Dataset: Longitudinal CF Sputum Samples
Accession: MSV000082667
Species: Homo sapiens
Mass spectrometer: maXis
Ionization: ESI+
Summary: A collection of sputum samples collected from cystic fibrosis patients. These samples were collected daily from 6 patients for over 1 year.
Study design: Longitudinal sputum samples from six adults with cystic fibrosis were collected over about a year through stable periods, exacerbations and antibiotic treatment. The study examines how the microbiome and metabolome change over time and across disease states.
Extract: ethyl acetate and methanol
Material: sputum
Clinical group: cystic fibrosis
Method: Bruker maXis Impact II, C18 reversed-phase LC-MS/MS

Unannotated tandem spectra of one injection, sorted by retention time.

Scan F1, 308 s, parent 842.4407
# mass/charge | norm. int.
276.1357 | 100
120.0777 | 72
165.1007 | 42
389.2215 | 24
259.1072 | 16
277.1382 | 16
86.0918 | 13
248.1404 | 12
261.1614 | 8
279.1707 | 8
429.2104 | 8
613.3002 | 8
233.1660 | 8
390.2217 | 7
498.2690 | 7
129.1007 | 7
259.1400 | 6
726.3805 | 6
757.3447 | 6
166.0838 | 6
839.4606 | 6
297.1540 | 6
166.1053 | 5
370.1758 | 5
185.0923 | 5
595.2780 | 5
121.0829 | 5
242.0848 | 5
214.1563 | 5
342.1758 | 5
205.0985 | 4
101.0690 | 4
516.2480 | 4
840.4677 | 4
372.1895 | 4
387.1943 | 4

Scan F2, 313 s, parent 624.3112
# mass/charge | norm. int.
622.0292 | 100
540.0066 | 13
558.0172 | 6
477.9890 | 5
475.9981 | 4
247.1106 | 4
541.0107 | 3

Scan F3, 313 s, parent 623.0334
# mass/charge | norm. int.
540.0061 | 100
623.0322 | 82
477.9941 | 36
558.0201 | 30
455.9867 | 24
393.9707 | 23
475.9949 | 19
415.9730 | 15
247.1109 | 15
120.0764 | 14
331.9535 | 11
269.9378 | 10
413.9773 | 9
478.9850 | 9
349.9614 | 8
110.0679 | 8
86.0931 | 8
187.1468 | 7
541.0121 | 7
289.9483 | 6
129.0985 | 6
351.9682 | 6
529.2090 | 6
245.9338 | 6
206.9740 | 6
391.9742 | 6
321.1612 | 6
209.0730 | 6
290.9270 | 5
602.0234 | 5
559.0107 | 5
414.9828 | 5
70.0588 | 5
352.9431 | 5
416.9628 | 5
501.2198 | 4

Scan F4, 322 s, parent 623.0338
# mass/charge | norm. int.
540.0092 | 100
623.0311 | 97
477.9902 | 53
558.0192 | 51
393.9739 | 36
455.9850 | 27
413.9776 | 25
331.9586 | 17
351.9615 | 16
475.9971 | 16
415.9744 | 15
289.9411 | 14
290.9303 | 12
559.0213 | 12
541.0106 | 11
287.9496 | 10
395.9645 | 10
291.9431 | 10
353.9587 | 10
292.9286 | 9
349.9743 | 9
391.9772 | 8
333.9489 | 8
373.9689 | 8
86.0906 | 8
191.9599 | 8
267.9432 | 8
477.0020 | 7
125.9880 | 7
329.9581 | 7
274.9305 | 6
269.9403 | 6
414.9627 | 6
478.9799 | 6
495.9981 | 5
323.1363 | 5

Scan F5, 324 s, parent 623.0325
# mass/charge | norm. int.
540.0065 | 100
623.0331 | 86
558.0156 | 38
477.9901 | 36
475.9911 | 31
393.9724 | 24
541.0068 | 20
331.9599 | 11
413.9803 | 11
415.9716 | 11
455.9876 | 10
352.9606 | 8
353.9576 | 7
478.9769 | 7
416.9698 | 6
329.9588 | 6
519.9969 | 6
457.9856 | 6
456.9898 | 6
559.0167 | 6
478.0508 | 6
494.0002 | 6
354.9419 | 5
209.0753 | 5
333.9507 | 5
321.1532 | 5
395.9715 | 5
181.0817 | 5
391.9815 | 5
123.0809 | 5

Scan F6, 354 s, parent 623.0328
# mass/charge | norm. int.
540.0086 | 100
623.0314 | 85
558.0181 | 42
477.9879 | 32
475.9936 | 29
393.9740 | 20
541.0067 | 20
455.9877 | 19
415.9754 | 16
413.9791 | 12
329.9592 | 9
395.9634 | 9
373.9651 | 9
248.9795 | 9
331.9571 | 8
351.9619 | 8
559.0135 | 8
457.9890 | 8
289.9457 | 8
353.9600 | 8
290.9308 | 7
247.9306 | 6
274.9280 | 6
307.1511 | 6
365.1689 | 5
520.0112 | 5
129.0992 | 5

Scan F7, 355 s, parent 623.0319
# mass/charge | norm. int.
623.0321 | 100
540.0084 | 94
558.0182 | 55
477.9878 | 38
413.9763 | 30
393.9722 | 26
455.9844 | 19
475.9955 | 19
541.0065 | 15
415.9745 | 14
289.9447 | 13
331.9550 | 12
351.9605 | 12
371.9742 | 9
373.9641 | 9
290.9308 | 8
559.0262 | 8
247.9331 | 8
411.9761 | 7
333.9478 | 7
311.9472 | 7
478.9875 | 6
329.9588 | 6
352.9485 | 6
123.0416 | 6
179.0671 | 6
457.9773 | 6

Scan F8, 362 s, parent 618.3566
# mass/charge | norm. int.
540.0066 | 100
393.9720 | 44
558.0188 | 43
477.9899 | 43
86.0933 | 20
455.9870 | 20
475.9900 | 20
234.1216 | 15
413.9847 | 15
390.1782 | 14
289.9443 | 14
519.2126 | 13
331.9538 | 12
405.1846 | 12
258.1096 | 11
415.9756 | 11
279.1429 | 10
120.0785 | 10
269.9367 | 10
290.9216 | 10
332.9380 | 9
123.0793 | 9
84.0776 | 9
287.9460 | 9
333.9473 | 9
541.0132 | 9
559.0171 | 9
352.9500 | 8
391.1752 | 8
137.0535 | 7
185.1603 | 7
244.0888 | 7
110.0687 | 7
129.0999 | 7
249.1189 | 7
416.1577 | 7

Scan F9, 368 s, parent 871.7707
# mass/charge | norm. int.
260.1071 | 100
203.0835 | 38
127.0830 | 38
345.1967 | 38
175.0885 | 36
143.1170 | 33
86.0924 | 29
373.1913 | 26
716.8998 | 21
717.4026 | 17
104.0501 | 17
831.4257 | 16
261.1110 | 15
120.0781 | 15
517.3116 | 13
333.1245 | 12
246.0907 | 10
831.9340 | 10
329.1490 | 9
298.1467 | 9
717.9051 | 9
774.4065 | 9
202.0832 | 8
235.1067 | 8
504.2310 | 8
302.1483 | 8
522.3032 | 8
171.1112 | 7
174.0863 | 7
462.1841 | 7
832.4274 | 7
703.3745 | 7
274.1607 | 7
346.2018 | 7
374.2015 | 7
189.0684 | 6

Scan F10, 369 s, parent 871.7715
# mass/charge | norm. int.
260.1070 | 100
203.0837 | 54
175.0888 | 53
345.1974 | 48
86.0923 | 43
127.0841 | 37
143.1156 | 30
716.9023 | 30
104.0492 | 29
717.3989 | 26
373.1947 | 23
261.1096 | 21
831.9382 | 19
831.4352 | 18
333.1233 | 16
189.0700 | 14
120.0799 | 14
774.4141 | 14
349.1524 | 13
517.3071 | 13
302.1537 | 12
522.3054 | 11
476.2341 | 9
703.3817 | 9
660.3622 | 9
202.0805 | 9
246.0956 | 9
346.1991 | 9
446.2775 | 8
329.1461 | 8
343.1605 | 8
331.1434 | 7
374.1897 | 6
257.1317 | 6
775.4155 | 6
274.1614 | 6

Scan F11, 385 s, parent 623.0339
# mass/charge | norm. int.
540.0089 | 100
623.0316 | 73
477.9894 | 30
558.0134 | 27
415.9787 | 26
393.9750 | 19
475.9933 | 19
455.9893 | 18
541.0123 | 13
457.9822 | 12
413.9731 | 11
353.9611 | 9
287.9525 | 9
329.9490 | 9
267.9424 | 8
323.1443 | 7
333.9529 | 7
209.0900 | 6
371.9645 | 6
290.9232 | 6
351.9584 | 6
277.1808 | 6
164.0779 | 6
307.1263 | 6
215.0554 | 5

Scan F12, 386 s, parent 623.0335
# mass/charge | norm. int.
623.0318 | 100
540.0073 | 88
477.9890 | 49
558.0182 | 45
455.9905 | 21
393.9692 | 20
475.9929 | 19
331.9554 | 15
413.9839 | 13
351.9586 | 12
323.1477 | 9
415.9792 | 9
86.0923 | 8
327.1432 | 8
541.0288 | 8
290.9319 | 8
181.0808 | 7
245.9337 | 7
395.9664 | 7
289.9416 | 6
291.9457 | 6
137.0526 | 6
209.0772 | 6
281.0983 | 6
309.1366 | 5
353.9617 | 5
121.0605 | 5
313.1613 | 5
602.0274 | 5

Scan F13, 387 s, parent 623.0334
# mass/charge | norm. int.
623.0333 | 100
540.0078 | 79
477.9922 | 35
558.0169 | 33
455.9867 | 21
393.9719 | 19
475.9939 | 17
331.9535 | 16
413.9776 | 15
415.9700 | 14
351.9687 | 11
541.0087 | 11
457.9831 | 11
289.9439 | 9
329.9615 | 9
125.9874 | 7
391.9737 | 7
395.9671 | 7
478.9896 | 6
323.1471 | 6
325.1584 | 6
416.9574 | 5
281.1385 | 5
411.9744 | 5

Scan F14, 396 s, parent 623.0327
# mass/charge | norm. int.
540.0057 | 100
623.0361 | 81
477.9919 | 38
558.0152 | 37
393.9732 | 31
475.9933 | 29
455.9889 | 22
331.9547 | 19
413.9754 | 18
415.9734 | 17
541.0119 | 13
123.0395 | 12
291.9397 | 12
289.9458 | 9
373.9715 | 9
309.1295 | 8
559.0162 | 7
325.1604 | 7
125.9879 | 7
353.9561 | 6
351.9605 | 6
558.0696 | 6
457.9779 | 6
395.9681 | 6
290.9272 | 5
456.9836 | 5
86.0927 | 5
274.9272 | 5
391.9691 | 5
414.9589 | 5
416.9738 | 5
321.1754 | 5
478.9935 | 5
352.9356 | 5
371.9729 | 5
433.9850 | 5

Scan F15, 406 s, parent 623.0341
# mass/charge | norm. int.
540.0059 | 100
623.0306 | 82
558.0208 | 53
477.9906 | 52
415.9739 | 31
413.9791 | 30
475.9956 | 22
393.9678 | 19
123.0432 | 19
351.9611 | 18
455.9910 | 17
331.9568 | 16
541.0148 | 15
289.9442 | 14
478.9842 | 14
287.9537 | 12
367.1804 | 10
333.9517 | 9
352.9570 | 9
494.0064 | 9
137.0543 | 8
414.9729 | 8
309.9561 | 8
371.9759 | 8
416.9699 | 8
181.0827 | 8
164.0701 | 7
323.1451 | 7
373.9631 | 7
311.9500 | 7
251.1226 | 7
267.1527 | 7
123.0795 | 7
411.9825 | 7
457.9680 | 7
559.0170 | 7

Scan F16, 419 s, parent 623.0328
# mass/charge | norm. int.
540.0071 | 100
623.0334 | 89
558.0193 | 41
477.9884 | 36
393.9661 | 21
476.0022 | 16
541.0120 | 15
413.9752 | 14
455.9921 | 13
331.9484 | 12
351.9652 | 11
123.0396 | 10
268.9880 | 10
457.9889 | 9
267.1214 | 8
237.1058 | 8
325.1640 | 8
323.1478 | 8
352.9417 | 7
285.9510 | 6
265.1055 | 6
494.0027 | 6
329.9693 | 6
165.0514 | 6

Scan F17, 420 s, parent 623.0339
# mass/charge | norm. int.
623.0319 | 100
540.0078 | 95
477.9931 | 54
558.0125 | 36
415.9766 | 25
413.9803 | 25
393.9655 | 20
475.9999 | 18
455.9911 | 17
331.9526 | 16
351.9613 | 13
541.0035 | 13
289.9417 | 12
123.0371 | 11
136.0711 | 11
333.9519 | 10
478.9950 | 9
181.0832 | 9
321.1307 | 9
559.0095 | 8
291.1216 | 6
292.9228 | 6
335.1827 | 6
336.9454 | 6
179.0670 | 6
274.9312 | 6
621.3214 | 6

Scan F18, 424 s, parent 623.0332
# mass/charge | norm. int.
623.0339 | 100
540.0066 | 88
558.0165 | 44
477.9882 | 42
475.9958 | 41
393.9738 | 32
455.9849 | 31
415.9727 | 20
413.9745 | 16
331.9596 | 15
541.0071 | 12
478.9955 | 12
209.0778 | 11
267.1201 | 11
311.9486 | 11
337.1246 | 9
290.9265 | 9
351.9596 | 9
333.9502 | 9
195.0966 | 8
371.9715 | 8
457.9761 | 8
237.1083 | 8
288.9891 | 8
395.9684 | 8
354.9485 | 8
123.0339 | 7
559.0176 | 7
323.1479 | 7
373.9673 | 7
291.9430 | 7
265.1390 | 6

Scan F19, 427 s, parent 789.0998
# mass/charge | norm. int.
605.5522 | 100
606.5508 | 34
136.0734 | 20
184.0710 | 19
603.5416 | 16
86.0949 | 15
488.2581 | 14
559.2952 | 14
341.3051 | 11
265.2517 | 9
267.2708 | 8
352.2804 | 8
354.2984 | 8
109.0977 | 7
175.1207 | 7
607.5595 | 7
111.1109 | 7
121.0994 | 7
243.1325 | 6
604.5407 | 6
135.1169 | 6
560.3003 | 6
277.1582 | 5
249.1447 | 5
348.1889 | 5
532.3110 | 5
123.0379 | 5
121.0594 | 5
339.2880 | 5
137.0553 | 5
266.2557 | 5
489.2430 | 5
673.3796 | 5
123.1096 | 4
243.1092 | 4
379.2236 | 4

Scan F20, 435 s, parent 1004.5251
# mass/charge | norm. int.
187.1429 | 100
136.0735 | 76
101.0672 | 69
284.1253 | 46
215.1387 | 42
343.2001 | 41
283.1306 | 40
447.1867 | 35
267.1165 | 28
120.0777 | 24
84.0403 | 22
532.2770 | 17
295.1131 | 17
265.1168 | 16
560.2704 | 16
129.1002 | 15
448.1922 | 15
120.0640 | 15
789.4153 | 13
242.1458 | 13
230.1502 | 13
419.1990 | 12
350.1346 | 11
395.1561 | 11
888.4811 | 10
396.1566 | 10
104.0516 | 9
344.2047 | 9
187.0696 | 9
266.1022 | 8
84.0773 | 8
216.1401 | 8
188.1485 | 7
232.1659 | 7
970.4831 | 7
643.3105 | 7

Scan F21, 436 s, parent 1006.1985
# mass/charge | norm. int.
187.1429 | 100
136.0731 | 66
101.0667 | 64
215.1375 | 51
283.1295 | 49
343.1987 | 41
447.1874 | 39
284.1274 | 38
267.1176 | 21
419.1880 | 21
560.2748 | 14
104.0479 | 13
350.1326 | 13
84.0396 | 13
395.1558 | 13
129.1009 | 12
344.2015 | 12
789.4087 | 12
295.1104 | 11
188.1463 | 11
448.1917 | 11
242.1517 | 10
216.1405 | 10
315.2043 | 10
532.2745 | 10
888.4797 | 9
120.0781 | 9
155.0808 | 9
396.1590 | 9
285.1291 | 9
137.0761 | 7
120.0611 | 7
414.1712 | 7
232.1644 | 7
281.1636 | 7
86.0911 | 7

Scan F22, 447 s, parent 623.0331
# mass/charge | norm. int.
540.0059 | 100
623.0316 | 71
477.9901 | 42
558.0200 | 32
393.9722 | 26
475.9962 | 23
455.9886 | 19
415.9741 | 15
413.9765 | 11
541.0106 | 10
395.9747 | 9
282.2807 | 9
333.9496 | 9
351.9577 | 8
363.2943 | 8
123.0357 | 8
457.9964 | 7
478.9841 | 7
269.9335 | 7
290.9259 | 7
323.1069 | 6
223.0897 | 6
311.9532 | 6
274.9313 | 6
329.9646 | 6
331.9548 | 6
352.0053 | 6
307.1508 | 5

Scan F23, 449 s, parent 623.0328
# mass/charge | norm. int.
623.0305 | 100
540.0107 | 75
477.9913 | 45
558.0181 | 31
393.9708 | 20
455.9882 | 18
475.9930 | 17
415.9713 | 12
413.9798 | 11
331.9517 | 10
123.0384 | 10
541.0082 | 9
289.9430 | 8
351.9665 | 8
391.9667 | 8
335.1432 | 7
479.0009 | 7
352.9479 | 6
221.1160 | 6
269.9372 | 6
477.0041 | 6
309.1377 | 6
237.1123 | 6
494.0044 | 6
93.0661 | 5
353.9618 | 5

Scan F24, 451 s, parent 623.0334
# mass/charge | norm. int.
540.0071 | 100
623.0329 | 73
477.9868 | 53
558.0156 | 34
475.9960 | 24
413.9771 | 21
455.9874 | 19
415.9744 | 18
195.0980 | 13
393.9759 | 12
331.9537 | 10
137.0935 | 9
237.1133 | 9
456.9955 | 9
541.0051 | 8
391.9886 | 8
137.0523 | 8
411.9824 | 8
333.9464 | 7
292.9253 | 6
211.0955 | 6
309.1276 | 6
296.1554 | 6
311.1455 | 6
123.0435 | 6
289.9393 | 5
291.9360 | 5

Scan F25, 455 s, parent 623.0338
# mass/charge | norm. int.
540.0046 | 100
623.0295 | 96
558.0152 | 42
477.9958 | 35
413.9778 | 24
393.9747 | 21
455.9911 | 18
475.9995 | 17
415.9700 | 17
457.9830 | 15
223.0953 | 13
123.0397 | 12
351.9632 | 12
331.9498 | 11
323.1473 | 11
287.9486 | 9
540.9954 | 9
349.1923 | 9
478.9874 | 9
494.0106 | 8
309.9558 | 8
149.0549 | 8
283.0236 | 8
329.9584 | 8
395.2103 | 8
433.9843 | 7
251.0975 | 7
363.2924 | 7
137.0550 | 7
97.0611 | 7
559.0267 | 7
99.0415 | 6
209.0802 | 6
309.1662 | 6
414.9658 | 6
289.9408 | 6

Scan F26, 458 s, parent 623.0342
# mass/charge | norm. int.
540.0066 | 100
623.0323 | 83
558.0153 | 38
393.9708 | 31
455.9837 | 29
477.9910 | 24
331.9563 | 19
475.9933 | 18
415.9747 | 17
540.9998 | 13
413.9803 | 10
457.9858 | 9
478.9912 | 8
353.9538 | 8
290.9285 | 8
123.0421 | 8
267.1238 | 8
289.9426 | 7
285.1317 | 7
235.1385 | 7
351.9595 | 7
137.0539 | 6
319.2224 | 6
138.0616 | 6
335.2212 | 6
349.9671 | 6

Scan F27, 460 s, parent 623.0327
# mass/charge | norm. int.
540.0052 | 100
623.0338 | 97
558.0217 | 60
477.9896 | 32
393.9723 | 27
475.9975 | 19
331.9574 | 17
455.9825 | 16
541.0012 | 14
289.9391 | 11
319.2276 | 10
351.9610 | 9
121.0596 | 7
311.1454 | 7
181.0798 | 7
295.1157 | 7
307.1500 | 7
413.9798 | 7
284.2941 | 6
381.1863 | 6
204.9753 | 6
416.0887 | 6
203.9912 | 6
265.1440 | 6

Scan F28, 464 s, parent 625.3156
# mass/charge | norm. int.
622.0307 | 100
623.0327 | 22
540.0068 | 20
558.0153 | 9
477.9889 | 8
393.9718 | 5
455.9903 | 5
475.9897 | 5
413.9763 | 4

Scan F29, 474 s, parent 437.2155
# mass/charge | norm. int.
266.2847 | 100
267.2889 | 21
284.2976 | 18
98.9800 | 5
155.0070 | 4
364.2664 | 4
84.0761 | 3
285.2977 | 3

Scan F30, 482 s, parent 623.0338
# mass/charge | norm. int.
540.0072 | 100
623.0316 | 80
477.9881 | 44
558.0212 | 42
393.9719 | 26
351.9594 | 25
455.9905 | 24
475.9904 | 23
123.0361 | 19
415.9757 | 14
289.9381 | 14
245.9419 | 12
413.9785 | 12
353.9547 | 11
287.9494 | 10
195.0985 | 9
542.0130 | 9
269.9328 | 9
237.1083 | 9
559.0127 | 8
602.0230 | 8
193.0814 | 8
274.9278 | 8
290.9318 | 8
373.9698 | 8
307.1484 | 8
181.0825 | 8
331.9502 | 8
267.1193 | 7
353.1925 | 7
221.1124 | 6
279.1295 | 6
371.9792 | 6
495.9978 | 6
95.0820 | 6
